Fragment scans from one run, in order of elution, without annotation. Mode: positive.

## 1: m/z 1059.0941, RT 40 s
mass,I
138.087,100
121.060,79
922.011,21
122.063,18
103.048,9
139.091,8
923.012,6
91.048,5
706.642,5
921.290,5
93.063,4
922.185,4
924.004,3

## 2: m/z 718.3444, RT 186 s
mass,I
372.099,100
182.025,26
196.035,25
702.304,20
373.101,20
311.090,19
668.279,16
535.031,15
204.095,13
483.207,13
611.187,13
715.339,13
175.057,12
410.053,12
213.060,12
350.126,12
641.246,12
297.165,12
324.080,12
346.116,12
556.232,12
599.771,12
242.143,11
470.140,11
254.065,11
295.126,11
382.030,11
214.040,11
351.124,11
671.217,11
300.157,10
578.074,10
718.340,10
375.353,10
421.161,10
540.286,10

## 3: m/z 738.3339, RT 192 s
mass,I
508.240,100
312.136,18
173.089,15
509.246,15
738.336,15
182.017,15
426.223,15
330.966,15
110.119,15
325.143,15
343.210,15
354.014,15
567.328,15
126.052,14
204.053,14
490.040,14
693.322,14
212.113,14
315.969,14
215.048,13
366.183,13
381.199,13
476.195,13
626.045,13
510.242,13
691.176,13
406.167,13
209.081,12
231.059,12
528.253,12
197.127,12
314.786,12
438.370,12
476.107,12
223.118,12
399.129,12

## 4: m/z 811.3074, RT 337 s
mass,I
425.135,100
426.138,33
427.137,19
428.136,12
582.786,10
122.030,10
97.061,9
222.071,9
627.572,9
301.077,9
286.018,9
432.285,9
692.817,9
410.170,9
436.303,8
698.579,8
247.023,8
553.081,8
632.147,8
719.092,8
729.052,8
120.969,7
165.001,7
216.923,7
468.917,7
688.805,7
633.097,7
184.076,7
273.149,7
273.244,7
291.222,7
339.247,7
349.057,7
593.072,7
624.022,7
720.025,7

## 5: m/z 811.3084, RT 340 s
mass,I
425.137,100
426.138,33
427.136,13
409.162,5
410.171,3
142.941,2
532.750,2
346.126,2
425.030,2
552.106,2
384.248,2
422.395,2
479.123,2
656.071,2
201.012,2
419.255,2
425.329,2
360.994,2
469.301,2
134.997,2
422.142,2
466.287,2
553.092,2
269.966,2
428.307,2
421.248,2
587.129,2
418.234,2
322.047,2
184.074,1
234.012,1
314.977,1
426.747,1
464.083,1
362.729,1
418.929,1

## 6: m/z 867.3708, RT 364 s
mass,I
453.168,100
454.171,27
455.170,12
437.189,5
456.164,4
438.197,3
453.258,2
339.284,1
394.481,1
88.872,1
119.076,1
448.659,1
329.171,1
457.161,1
343.132,1
274.313,1
308.382,1
452.186,1

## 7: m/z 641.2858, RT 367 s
mass,I
367.149,100
300.111,81
233.075,45
119.079,24
242.078,18
434.689,17
437.187,17
368.153,12
435.200,11
309.130,11
109.064,10
160.047,10
301.115,10
230.139,10
530.134,9
376.652,9
235.080,9
366.966,9
434.101,9
189.007,8
371.152,8
434.187,8
229.129,8
175.047,8
211.066,8
144.024,8
585.227,8
358.874,7
520.288,7
415.196,7
315.132,7
438.196,7
512.190,7
207.066,7
435.685,6
282.092,6

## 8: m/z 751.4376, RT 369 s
mass,I
437.193,100
438.195,44
337.233,13
439.198,9
338.158,5
335.213,5
256.826,3
339.166,3
338.234,3
130.093,3
438.732,3
563.504,3
358.701,3
385.254,3
481.287,3
339.321,3
357.321,3
597.321,3
242.025,3
338.077,3
437.386,3
440.186,3
435.710,2
185.070,2
279.185,2
292.000,2
691.014,2
335.269,2
435.337,2
514.113,2
641.367,2
296.111,2
298.136,2
436.482,2
442.797,2
336.216,2

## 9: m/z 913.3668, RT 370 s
mass,I
437.192,100
438.194,39
499.161,34
500.163,26
495.154,13
471.173,11
439.194,11
497.144,10
495.211,10
501.171,9
162.073,9
329.156,8
416.223,8
496.166,7
415.204,7
438.461,7
471.219,7
762.325,7
893.031,7
497.287,7
499.298,7
501.895,7
853.192,6
504.329,6
869.392,6
519.241,6
577.515,6
299.026,6
472.158,6
502.305,6
884.190,6
312.262,6
454.162,6
712.143,5
502.161,5
307.221,5

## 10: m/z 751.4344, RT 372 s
mass,I
437.193,100
438.196,34
439.197,13
173.049,7
437.246,7
665.985,7
404.270,6
432.806,6
137.093,6
336.930,6
350.064,6
499.173,6
621.066,6
272.969,6
264.269,5
290.741,5
552.133,5
561.745,5
608.277,5
441.196,5
575.325,5
453.172,5
513.158,5
336.828,5
438.703,5
509.216,5
119.079,5
709.053,5
733.288,5
140.103,5
409.213,5
335.228,4
373.415,4
437.371,4
626.219,4
414.279,4

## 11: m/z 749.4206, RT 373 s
mass,I
437.193,100
438.195,23
119.079,11
415.203,10
334.210,8
352.183,7
242.975,7
184.072,6
336.212,6
641.241,6
107.084,6
175.118,6
464.099,6
203.029,6
439.196,6
604.229,6
313.197,6
426.789,6
339.211,6
119.093,6
337.109,5
341.271,5
436.814,5
283.151,5
281.141,5
459.230,5
199.973,5
288.981,5
635.340,5
746.622,5
177.083,5
247.148,5
535.050,5
542.006,5
120.087,5
177.952,5

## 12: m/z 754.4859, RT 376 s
mass,I
437.194,100
438.197,25
184.066,17
439.198,12
437.262,8
439.278,6
752.027,5
265.250,5
186.073,5
110.065,5
245.162,5
386.187,5
563.514,4
608.940,4
312.140,4
453.177,4
695.411,4
409.431,4
359.025,4
438.266,4
257.234,4
337.102,4
302.176,4
572.510,4
329.056,3
366.297,3
375.893,3
473.167,3
485.838,3
225.124,3
339.087,3
522.081,3
563.038,3
566.420,3
657.217,3
667.844,3

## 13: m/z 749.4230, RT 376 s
mass,I
437.193,100
438.198,18
184.070,11
609.210,9
177.052,9
606.554,9
372.202,9
575.206,8
699.217,8
175.058,8
519.192,8
329.835,8
292.299,7
608.082,7
119.046,7
264.257,7
147.058,7
304.163,7
489.130,7
541.161,6
460.280,6
119.081,6
572.283,6
604.538,6
335.214,6
659.134,6
605.555,6
210.049,5
578.548,5
607.220,5
663.065,5
547.273,5
625.017,5
646.003,5
671.239,5
239.232,5

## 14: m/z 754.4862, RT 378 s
mass,I
437.194,100
438.198,51
439.194,18
563.497,14
299.167,13
183.145,12
509.216,12
318.099,12
517.820,11
164.007,11
434.495,11
268.977,11
337.095,11
711.034,11
281.235,10
436.868,10
439.273,10
371.217,10
671.357,10
321.936,10
513.153,10
429.183,9
562.957,9
563.561,9
619.131,9
155.007,9
287.116,9
277.209,9
426.186,9
508.118,9
564.511,9
403.012,9
610.412,9
700.157,9
752.500,9
370.138,8

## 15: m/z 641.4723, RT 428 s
mass,I
343.223,100
344.226,39
345.225,15
341.210,9
184.071,9
321.237,8
340.192,7
404.314,6
317.200,6
356.292,5
298.940,5
122.098,5
231.177,5
295.130,5
180.043,5
313.317,5
495.122,5
187.937,5
212.165,5
327.334,5
346.240,5
383.321,5
97.096,5
313.222,5
337.208,5
344.072,5
110.065,5
299.253,5
399.051,5
121.072,4
440.249,4
352.281,4
342.960,4
465.238,4
115.078,4
476.372,4

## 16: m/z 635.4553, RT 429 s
mass,I
355.214,100
339.190,69
337.202,60
338.207,20
335.217,16
343.222,16
341.186,12
123.113,11
340.192,11
356.221,10
336.161,9
244.096,9
104.100,9
218.090,9
484.271,8
335.163,8
355.289,8
357.204,8
141.100,8
352.236,8
537.339,8
121.098,8
378.239,8
334.171,8
373.219,7
119.081,7
345.205,7
246.143,7
477.236,7
247.130,7
319.195,7
184.077,7
109.049,7
281.208,7
337.140,7
343.284,7

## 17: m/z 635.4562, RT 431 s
mass,I
355.213,100
339.194,66
356.218,34
337.202,33
343.220,31
242.283,27
338.264,23
335.185,20
340.198,20
338.206,19
319.191,19
370.188,19
330.084,16
139.121,15
243.097,15
336.289,15
367.154,14
335.220,14
341.191,14
359.311,14
150.124,14
318.211,14
334.356,14
336.719,14
358.201,14
504.536,14
509.217,13
282.306,13
178.016,13
356.261,13
619.532,12
184.077,11
378.221,11
238.132,11
355.163,11
479.271,11

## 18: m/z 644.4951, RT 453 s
mass,I
346.270,100
319.224,98
341.206,47
347.272,43
320.227,34
342.211,18
321.254,17
221.130,16
133.079,15
345.241,13
642.466,10
367.097,10
324.300,10
342.309,9
265.134,9
102.087,9
413.313,9
492.371,8
273.097,8
317.671,8
383.365,8
279.122,8
311.175,8
109.097,8
261.216,8
135.083,8
638.366,8
348.290,7
349.321,7
611.518,7
144.079,7
300.213,7
416.244,7
641.550,7
133.824,7
305.934,7

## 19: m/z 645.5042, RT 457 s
mass,I
345.237,100
346.242,23
343.220,13
347.253,12
344.262,8
342.210,8
341.206,7
344.225,4
348.262,4
106.044,3
319.218,3
327.230,3
107.068,3
323.259,3
82.953,3
360.341,3
364.257,3
298.274,3
544.482,3
624.510,3
291.026,2
560.286,2
453.350,2
320.177,2
115.079,2
121.096,2
239.241,2
241.262,2
326.281,2
133.085,2
346.195,2
629.437,2
643.481,2
631.329,2
146.856,2
283.279,2

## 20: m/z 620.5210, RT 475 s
mass,I
321.239,100
322.245,28
323.271,13
618.424,9
184.068,9
168.044,7
123.957,7
324.327,6
351.278,6
418.213,6
605.389,6
245.184,6
307.674,6
420.314,6
103.116,6
121.094,6
148.913,6
243.053,6
169.110,6
215.123,6
434.268,6
344.235,6
277.209,5
250.139,5
193.038,5
323.894,5
389.213,5
435.279,5
324.195,5
166.106,5
129.138,5
320.187,5
262.886,5
283.028,5
379.300,5
172.033,5

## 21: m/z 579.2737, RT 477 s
mass,I
579.275,100
119.083,14
561.271,13
562.258,11
180.894,11
489.349,10
124.063,10
89.056,9
155.004,9
436.781,9
222.222,9
240.259,9
420.219,8
449.363,8
79.043,8
112.072,8
319.217,8
263.063,8
436.241,8
365.243,7
496.520,7
162.047,7
283.091,7
424.193,7
445.193,7
379.783,7
121.024,7
281.191,7
373.196,7
512.459,7
159.112,6
379.756,6
437.184,6
333.175,6
475.253,6
322.061,6

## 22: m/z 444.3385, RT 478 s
mass,I
444.335,100
261.134,19
362.150,16
184.068,14
264.262,14
204.050,14
166.981,13
387.203,13
210.181,12
184.168,12
371.182,12
309.098,11
229.093,11
389.248,11
374.283,11
232.133,11
262.077,10
280.698,10
409.800,10
339.149,10
240.139,10
362.244,10
372.298,10
180.929,9
226.261,9
269.172,9
235.175,9
255.998,9
358.207,9
210.135,8
255.156,8
441.918,8
442.345,8
334.199,8
234.903,8
339.185,8

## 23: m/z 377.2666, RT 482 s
mass,I
182.081,100
95.077,39
106.066,39
143.087,38
92.049,37
195.093,37
161.125,35
144.086,35
107.082,33
377.262,33
234.194,32
108.043,31
216.970,31
321.291,30
98.090,29
167.017,29
254.141,29
297.238,29
177.110,28
125.008,27
196.124,27
215.996,27
298.195,27
109.074,27
209.108,27
239.050,27
331.176,27
375.238,26
183.088,26
89.052,25
252.149,25
363.218,24
248.131,23
335.163,23
337.219,23
334.221,23

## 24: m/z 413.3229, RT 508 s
mass,I
413.323,100
298.272,36
139.105,15
264.277,14
323.184,12
373.242,12
307.169,12
124.992,12
330.275,11
171.111,11
383.103,11
107.053,11
165.088,11
253.267,11
156.130,10
252.262,10
300.289,10
374.272,10
240.864,9
411.287,9
152.002,9
253.195,9
314.155,9
221.195,9
304.981,9
123.113,8
143.079,8
184.069,8
203.103,8
379.312,8
411.404,8
272.122,8
243.143,8
298.301,8
132.096,7
305.238,7

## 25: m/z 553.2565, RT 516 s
mass,I
553.255,100
419.180,13
119.077,7
551.376,5
117.953,4
353.121,4
403.259,4
121.063,4
121.092,4
354.235,4
550.467,4
157.061,4
444.258,4
99.041,4
271.801,3
495.238,3
177.094,3
219.134,3
83.045,3
184.077,3
206.191,3
256.256,3
161.082,3
376.194,3
281.268,3
422.288,3
419.251,3
420.187,3
137.131,3
349.206,3
239.244,3
267.281,3
550.623,3
120.079,3
263.128,3
535.552,3

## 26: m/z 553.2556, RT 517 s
mass,I
553.257,100
351.695,16
419.176,14
294.779,14
281.131,13
236.127,13
364.230,12
121.092,12
123.035,12
450.426,12
419.272,12
148.084,11
264.138,11
543.248,11
199.128,11
341.246,11
547.072,11
120.081,10
411.113,10
118.074,10
137.026,10
495.228,10
249.178,10
265.270,10
551.657,10
201.167,10
241.932,10
379.276,10
209.162,9
409.374,9
551.414,9
169.081,9
284.260,9
337.197,9
420.187,9
295.168,9

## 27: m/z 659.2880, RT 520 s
mass,I
659.287,100
657.466,20
582.246,12
638.306,10
321.238,10
439.210,10
96.084,9
245.137,9
616.463,9
305.141,9
333.978,9
134.043,9
332.309,9
501.236,9
337.212,8
521.500,8
345.723,8
398.269,8
119.083,8
213.015,8
570.633,8
323.118,8
361.235,8
413.188,8
132.096,8
176.061,8
277.209,8
302.159,8
307.082,8
179.073,8
527.190,8
147.109,7
252.269,7
309.130,7
521.452,7
364.139,7

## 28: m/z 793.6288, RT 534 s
mass,I
184.071,100
221.173,45
605.549,44
185.074,41
250.175,39
606.552,34
164.006,31
135.111,26
738.504,26
749.645,23
301.218,22
567.371,22
411.267,21
310.309,21
341.302,21
604.539,20
153.122,19
735.536,19
65.914,19
790.583,19
340.340,19
368.931,19
737.541,19
199.002,18
651.530,18
736.549,18
339.296,18
186.078,18
325.080,17
374.392,17
578.524,17
142.018,16
388.316,16
406.297,16
407.331,16
534.495,16

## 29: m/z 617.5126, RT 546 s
mass,I
617.509,100
615.572,43
184.069,34
615.462,31
152.037,21
614.446,20
203.086,19
86.089,19
196.021,18
129.048,18
167.097,17
147.077,17
519.255,17
258.115,16
110.098,16
143.053,16
333.236,16
532.337,16
136.085,16
121.081,15
236.167,15
273.153,15
111.104,15
180.133,15
217.099,15
285.246,15
350.154,15
151.102,14
331.223,14
123.111,14
368.209,14
424.346,14
355.163,14
368.404,14
523.727,14
423.273,13

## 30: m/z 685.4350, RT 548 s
mass,I
685.435,100
184.069,71
327.223,35
328.228,27
175.129,25
553.334,20
421.300,17
280.182,16
349.328,15
323.225,15
665.465,15
403.252,14
479.331,14
405.326,14
423.731,14
403.359,13
666.575,13
683.517,13
400.331,12
663.187,12
552.327,12
419.238,12
337.288,12
356.247,12
551.307,12
277.209,12
149.148,11
590.510,11
645.426,11
495.299,11
367.210,11
151.146,10
233.207,10
282.156,10
402.310,10
554.345,10

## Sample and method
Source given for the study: Homo sapiens
Mass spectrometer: maXis
Preparation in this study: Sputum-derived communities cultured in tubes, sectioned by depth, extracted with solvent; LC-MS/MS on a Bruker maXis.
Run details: material: sputum culture section
Project: 3D WinCF Tubes
Accession: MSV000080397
